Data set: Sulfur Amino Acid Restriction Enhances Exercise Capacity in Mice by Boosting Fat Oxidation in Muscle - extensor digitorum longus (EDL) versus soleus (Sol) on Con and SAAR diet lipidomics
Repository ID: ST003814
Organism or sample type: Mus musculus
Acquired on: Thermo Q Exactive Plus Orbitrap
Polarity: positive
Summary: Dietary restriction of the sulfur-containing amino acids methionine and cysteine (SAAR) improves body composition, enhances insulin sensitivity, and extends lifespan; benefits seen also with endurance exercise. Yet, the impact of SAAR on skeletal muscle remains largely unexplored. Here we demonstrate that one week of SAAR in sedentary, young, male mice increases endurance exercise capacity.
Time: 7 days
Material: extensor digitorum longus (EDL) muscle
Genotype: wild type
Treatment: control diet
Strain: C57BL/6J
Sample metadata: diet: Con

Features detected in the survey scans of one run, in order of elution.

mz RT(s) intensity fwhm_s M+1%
809.544 739 2.9e5 10 -
639.582 740 1.1e6 11 66
414.411 740 8.6e5 14 24
461.399 740 8.1e5 8 37
540.478 740 5.4e5 42 39
431.388 740 4.9e5 68 -
505.353 740 4.8e5 8 -
910.545 740 4.1e5 10 -
691.314 740 3.8e5 7 -
828.515 740 3.5e5 10 51
802.703 740 3.3e5 10 66
675.623 740 3.1e5 8 -
477.467 742 2.5e6 11 30
429.372 742 1.6e6 52 -
465.478 742 8.9e5 7 35
750.505 742 8.3e5 13 44
393.336 742 6.4e5 8 -
528.478 742 5.7e5 42 44
518.421 742 5.3e5 21 46
439.462 742 4.7e5 8 30
576.572 742 4.0e5 10 31
442.388 742 3.7e5 11 -
674.288 742 3.3e5 8 187
409.346 742 3.2e5 53 -
610.577 742 3.1e5 39 47
284.295 742 2.9e5 10 -
847.733 742 2.8e5 35 -
564.572 742 2.8e5 14 -
563.305 742 2.8e5 6 -
732.662 742 2.6e5 41 -
579.535 742 2.6e5 15 -
463.378 743 1.5e6 11 30
531.475 743 7.5e5 8 30
509.493 743 7.2e5 8 29
491.482 743 6.3e5 11 28
526.520 743 4.5e5 11 40
453.478 743 4.3e5 10 -
419.388 743 4.2e5 67 28
550.556 743 2.9e5 13 -
605.300 744 8.1e5 8 38
753.723 744 4.5e5 7 -
362.305 744 4.1e5 10 -
550.483 744 2.9e5 8 -
554.551 744 2.5e5 10 -
752.523 746 1.3e6 11 44
716.522 746 5.7e5 24 48
723.541 746 5.2e5 11 42
608.598 746 4.2e5 14 38
470.411 746 3.1e5 8 -
446.408 746 3.1e5 52 -
477.442 746 2.6e5 8 -
678.640 746 2.6e5 18 -
489.478 747 2.4e6 10 31
578.587 747 1.8e6 10 41
566.551 747 1.6e6 15 39
838.559 747 1.3e6 11 82
552.572 747 1.2e6 11 42
433.415 747 1.2e6 10 29
636.629 747 1.2e6 13 25
410.339 747 1.2e6 10 25
566.587 747 1.1e6 10 43
834.528 747 1.1e6 21 49
622.613 747 7.9e5 15 41
524.540 747 7.8e5 10 42
501.464 747 7.8e5 10 22
648.629 747 5.0e5 15 40
447.431 747 4.6e5 10 -
451.451 747 4.5e5 15 36
542.494 747 4.3e5 48 39
822.528 747 4.0e5 18 -
468.478 747 3.8e5 15 -
561.536 747 3.2e5 8 -
623.504 747 3.0e5 18 -
596.562 747 2.7e5 32 -
636.593 747 2.6e5 24 -
575.551 747 2.5e5 8 -
549.524 749 9.5e5 14 37
650.645 749 4.4e5 14 48
495.513 749 3.5e5 8 -
866.832 749 3.2e5 7 62
844.510 749 3.0e5 10 49
443.388 750 2.1e6 48 30
445.367 750 1.3e6 13 31
884.544 750 1.2e6 15 53
530.493 750 5.6e5 28 30
516.478 750 5.1e5 42 37
790.559 750 3.8e5 13 49
383.352 750 3.5e5 10 -
835.559 750 2.7e5 7 -
523.390 750 2.7e5 8 -
980.646 751 1.9e6 10 59
826.538 751 6.3e5 10 52
985.602 751 2.9e5 8 51
497.304 751 2.8e5 10 -
808.549 753 2.7e5 14 -
663.640 754 8.8e5 14 49
790.703 754 6.0e5 43 -
624.593 754 4.1e5 29 -
551.504 756 7.2e5 10 40
740.544 756 5.6e5 10 -
